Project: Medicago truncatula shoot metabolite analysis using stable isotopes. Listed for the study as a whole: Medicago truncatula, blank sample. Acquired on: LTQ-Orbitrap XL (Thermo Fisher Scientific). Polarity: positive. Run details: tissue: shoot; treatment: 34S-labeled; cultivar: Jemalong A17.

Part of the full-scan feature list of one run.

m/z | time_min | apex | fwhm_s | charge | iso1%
466.165 | 18.90 | 4.8e5 | 8 | 1 | 22
183.102 | 18.90 | 1.8e5 | 10 | - | -
368.228 | 18.90 | 1.4e5 | 8 | - | -
351.201 | 18.90 | 1.4e5 | 8 | - | -
405.481 | 18.90 | 1.3e5 | 8 | - | -
405.230 | 18.90 | 1.1e5 | 8 | - | -
217.155 | 18.90 | 1.0e5 | 8 | - | -
151.112 | 18.93 | 5.9e5 | 10 | 1 | 9
452.213 | 18.93 | 5.2e5 | 10 | 1 | 21
457.168 | 18.93 | 4.2e5 | 10 | 1 | 23
339.201 | 18.93 | 3.2e5 | 8 | - | -
417.176 | 18.93 | 2.9e5 | 10 | 1 | 18
237.070 | 18.93 | 2.6e5 | 10 | 2 | 18
361.183 | 18.93 | 2.2e5 | 8 | 1 | 19
530.214 | 18.93 | 1.9e5 | 10 | 1 | 26
247.129 | 18.93 | 1.6e5 | 10 | - | -
335.134 | 18.93 | 1.3e5 | 19 | 1 | 13
245.186 | 18.96 | 5.8e5 | 9 | 1 | 13
406.207 | 18.96 | 3.9e5 | 10 | 1 | 17
411.163 | 18.96 | 2.5e5 | 8 | 1 | 20
188.055 | 18.96 | 2.3e5 | 8 | - | -
209.117 | 18.96 | 2.2e5 | 10 | - | -
242.102 | 18.96 | 1.1e5 | 9 | - | -
595.166 | 18.99 | 5.2e5 | 9 | 1 | 30
543.264 | 18.99 | 2.9e5 | 7 | 1 | 23
142.531 | 18.99 | 2.4e5 | 9 | - | -
306.202 | 18.99 | 2.2e5 | 9 | 1 | 12
305.109 | 18.99 | 1.3e5 | 9 | - | -
510.255 | 19.02 | 4.9e5 | 9 | 1 | 23
209.154 | 19.02 | 2.5e5 | 9 | 1 | 15
170.563 | 19.02 | 2.5e5 | 9 | - | -
393.187 | 19.02 | 2.2e5 | 7 | - | -
515.210 | 19.02 | 1.9e5 | 9 | 1 | 24
345.097 | 19.02 | 1.7e5 | 11 | - | -
358.150 | 19.02 | 1.2e5 | 7 | - | -
472.203 | 19.02 | 1.2e5 | 9 | - | -
266.091 | 19.02 | 1.2e5 | 7 | - | -
398.142 | 19.02 | 1.1e5 | 9 | - | -
459.206 | 19.05 | 2.8e5 | 9 | 2 | 42
351.155 | 19.05 | 2.7e5 | 7 | - | -
400.218 | 19.05 | 1.7e5 | 11 | - | -
412.218 | 19.05 | 1.5e5 | 9 | 1 | 20
478.182 | 19.05 | 1.2e5 | 7 | - | -
257.081 | 19.05 | 1.1e5 | 9 | - | -
523.204 | 19.08 | 5.2e5 | 7 | 1 | 23
333.166 | 19.08 | 1.8e5 | 10 | - | -
340.160 | 19.11 | 2.9e5 | 11 | 1 | 12
311.076 | 19.11 | 1.9e5 | 10 | - | -
213.539 | 19.11 | 1.6e5 | 10 | - | -
385.044 | 19.11 | 1.5e5 | 10 | - | -
392.155 | 19.11 | 1.2e5 | 10 | - | -
249.061 | 19.11 | 1.2e5 | 13 | - | -
305.018 | 19.11 | 1.1e5 | 10 | - | -
345.116 | 19.11 | 1.1e5 | 11 | - | -
406.244 | 19.15 | 5.4e5 | 8 | 1 | 20
411.199 | 19.15 | 2.8e5 | 10 | 1 | 24
175.148 | 19.15 | 2.6e5 | 8 | - | -
697.272 | 19.15 | 2.6e5 | 10 | 1 | 35
371.207 | 19.15 | 1.7e5 | 10 | - | -
234.599 | 19.15 | 1.1e5 | 8 | - | -
214.086 | 19.15 | 1.0e5 | 10 | - | -
396.187 | 19.18 | 2.4e5 | 10 | - | -
401.142 | 19.18 | 1.0e5 | 10 | - | -
373.183 | 19.21 | 6.4e5 | 8 | 1 | 15
379.100 | 19.21 | 5.9e5 | 8 | 1 | 17
519.244 | 19.21 | 4.0e5 | 10 | 1 | 24
398.108 | 19.21 | 3.1e5 | 10 | 1 | 17
198.036 | 19.21 | 2.5e5 | 8 | 2 | 17
466.192 | 19.21 | 1.8e5 | 10 | 1 | 18
351.201 | 19.21 | 1.6e5 | 8 | - | -
218.549 | 19.21 | 1.0e5 | 8 | - | -
388.254 | 19.25 | 3.0e5 | 8 | 1 | 14
420.223 | 19.25 | 1.2e5 | 8 | 1 | 15
425.175 | 19.28 | 2.6e5 | 8 | - | -
447.157 | 19.28 | 2.3e5 | 8 | - | -
602.246 | 19.28 | 2.0e5 | 8 | - | -
423.180 | 19.28 | 1.4e5 | 8 | 1 | 31
295.112 | 19.28 | 1.1e5 | 8 | - | -
445.162 | 19.28 | 1.0e5 | 8 | - | -
422.176 | 19.28 | 1.0e5 | 29 | - | -
191.052 | 19.31 | 5.7e5 | 10 | 2 | 17
200.057 | 19.31 | 4.8e5 | 8 | 2 | 19
603.240 | 19.31 | 3.4e5 | 8 | - | -
321.097 | 19.31 | 3.0e5 | 8 | - | -
163.060 | 19.31 | 2.5e5 | 10 | - | -
140.071 | 19.31 | 2.5e5 | 10 | - | -
386.076 | 19.31 | 2.0e5 | 10 | - | -
361.140 | 19.31 | 1.6e5 | 8 | - | -
284.113 | 19.31 | 1.5e5 | 10 | - | -
625.222 | 19.31 | 1.3e5 | 8 | - | -
211.565 | 19.31 | 1.3e5 | 8 | - | -
145.050 | 19.31 | 1.3e5 | 14 | - | -
396.062 | 19.31 | 1.1e5 | 8 | - | -
393.176 | 19.31 | 1.1e5 | 10 | - | -
199.038 | 19.31 | 1.0e5 | 8 | - | -
523.204 | 19.34 | 5.3e5 | 8 | 1 | 24
307.176 | 19.34 | 4.5e5 | 12 | 1 | 15
329.157 | 19.34 | 2.6e5 | 10 | 1 | 15
127.112 | 19.34 | 2.5e5 | 8 | - | -
109.101 | 19.34 | 1.6e5 | 8 | - | -
193.578 | 19.34 | 1.0e5 | 8 | - | -
214.067 | 19.38 | 2.7e5 | 8 | - | -
389.181 | 19.38 | 2.1e5 | 8 | - | -
338.145 | 19.38 | 1.2e5 | 10 | - | -
441.233 | 19.41 | 3.3e5 | 10 | 1 | 20
473.159 | 19.41 | 2.4e5 | 8 | - | -
381.176 | 19.41 | 2.4e5 | 8 | 1 | 19
506.193 | 19.41 | 1.7e5 | 8 | - | -
249.061 | 19.41 | 1.5e5 | 14 | - | -
458.260 | 19.41 | 1.5e5 | 8 | 1 | 17
417.176 | 19.45 | 4.4e5 | 12 | 1 | 21
384.187 | 19.45 | 2.7e5 | 8 | 1 | 16
339.119 | 19.45 | 1.9e5 | 10 | - | -
389.142 | 19.45 | 1.9e5 | 10 | - | -
367.160 | 19.45 | 1.4e5 | 8 | - | -
337.140 | 19.45 | 1.2e5 | 10 | - | -
228.065 | 19.48 | 4.4e5 | 8 | 2 | 21
400.218 | 19.48 | 4.3e5 | 8 | 1 | 18
237.070 | 19.48 | 3.3e5 | 12 | 2 | 29
439.158 | 19.48 | 3.2e5 | 8 | 1 | 18
309.118 | 19.48 | 3.1e5 | 8 | - | -
248.578 | 19.48 | 1.8e5 | 8 | - | -
365.135 | 19.48 | 1.4e5 | 10 | - | -
501.128 | 19.48 | 1.1e5 | 8 | - | -
405.173 | 19.48 | 1.1e5 | 8 | - | -
295.086 | 19.48 | 1.0e5 | 8 | - | -
230.102 | 19.51 | 5.8e5 | 8 | 1 | 11
452.213 | 19.51 | 2.9e5 | 18 | 1 | 22
151.112 | 19.51 | 1.9e5 | 21 | 1 | 10
538.286 | 19.51 | 1.8e5 | 8 | 1 | 23
258.563 | 19.51 | 1.2e5 | 10 | - | -
473.133 | 19.51 | 1.1e5 | 18 | - | -
252.084 | 19.51 | 1.0e5 | 10 | - | -
289.082 | 19.54 | 2.6e5 | 11 | 1 | 18
667.261 | 19.54 | 1.8e5 | 8 | 1 | 34
245.186 | 19.58 | 6.0e5 | 7 | 1 | 14
275.160 | 19.58 | 3.5e5 | 9 | 1 | 14
193.537 | 19.58 | 1.8e5 | 9 | - | -
261.087 | 19.58 | 1.7e5 | 9 | - | -
297.142 | 19.58 | 1.4e5 | 9 | - | -
705.275 | 19.58 | 1.4e5 | 7 | - | -
381.637 | 19.58 | 1.3e5 | 7 | - | -
456.244 | 19.58 | 1.0e5 | 9 | - | -
334.140 | 19.58 | 1.0e5 | 7 | - | -
404.155 | 19.61 | 5.1e5 | 9 | 1 | 19
404.228 | 19.61 | 4.1e5 | 9 | 1 | 21
189.127 | 19.61 | 2.1e5 | 9 | - | -
316.139 | 19.61 | 1.9e5 | 7 | - | -
409.111 | 19.61 | 1.7e5 | 9 | 1 | 20
452.081 | 19.61 | 1.5e5 | 7 | - | -
367.128 | 19.61 | 1.4e5 | 9 | - | -
434.275 | 19.64 | 5.3e5 | 9 | 1 | 19
794.454 | 19.64 | 5.1e5 | 7 | 1 | 41
799.409 | 19.64 | 4.7e5 | 7 | - | -
408.191 | 19.64 | 4.6e5 | 7 | 1 | 10
681.277 | 19.64 | 4.6e5 | 9 | 1 | 38
223.091 | 19.64 | 3.1e5 | 9 | 2 | 22
214.086 | 19.64 | 2.9e5 | 9 | 2 | 18
473.170 | 19.64 | 2.1e5 | 9 | 1 | 23
371.207 | 19.64 | 1.2e5 | 9 | - | -
712.329 | 19.64 | 1.2e5 | 7 | - | -
717.285 | 19.64 | 1.2e5 | 7 | - | -
695.303 | 19.64 | 1.1e5 | 7 | - | -
385.137 | 19.67 | 3.5e5 | 7 | 1 | 20
380.182 | 19.67 | 3.4e5 | 7 | 1 | 18
728.371 | 19.67 | 3.0e5 | 7 | 1 | 31
375.149 | 19.67 | 2.8e5 | 7 | - | -
733.326 | 19.67 | 2.5e5 | 7 | 1 | 45
640.262 | 19.67 | 2.4e5 | 9 | 1 | 32
408.213 | 19.67 | 1.8e5 | 9 | - | -
377.146 | 19.67 | 1.3e5 | 7 | - | -
454.229 | 19.70 | 5.3e5 | 13 | 1 | 19
201.557 | 19.70 | 3.9e5 | 11 | 2 | 17
207.138 | 19.70 | 3.5e5 | 5 | - | -
305.123 | 19.70 | 2.5e5 | 11 | 1 | 14
367.137 | 19.70 | 2.4e5 | 9 | - | -
231.050 | 19.70 | 2.3e5 | 11 | - | -
459.184 | 19.70 | 2.1e5 | 13 | 1 | 23
183.102 | 19.70 | 1.7e5 | 9 | - | -
160.170 | 19.70 | 1.6e5 | 7 | - | -
393.166 | 19.70 | 1.6e5 | 9 | - | -
190.049 | 19.70 | 1.5e5 | 9 | - | -
840.520 | 19.70 | 1.3e5 | 7 | - | -
792.439 | 19.70 | 1.1e5 | 9 | 1 | 36
345.155 | 19.73 | 3.4e5 | 9 | 1 | 17
390.213 | 19.73 | 2.5e5 | 9 | - | -
726.355 | 19.73 | 1.9e5 | 8 | - | -
362.181 | 19.73 | 1.8e5 | 9 | - | -
731.310 | 19.73 | 1.6e5 | 8 | - | -
408.223 | 19.73 | 1.4e5 | 8 | - | -
669.167 | 19.73 | 9.9e4 | 8 | - | -
233.591 | 19.76 | 5.3e5 | 9 | 2 | 29
432.259 | 19.76 | 3.1e5 | 9 | 1 | 23
773.396 | 19.76 | 2.8e5 | 8 | - | -
607.130 | 19.76 | 2.7e5 | 8 | 1 | 24
107.086 | 19.76 | 2.0e5 | 9 | - | -
460.218 | 19.76 | 1.9e5 | 8 | - | -
222.083 | 19.76 | 1.7e5 | 9 | - | -
213.078 | 19.76 | 1.5e5 | 9 | 2 | 19
137.096 | 19.76 | 1.3e5 | 8 | - | -
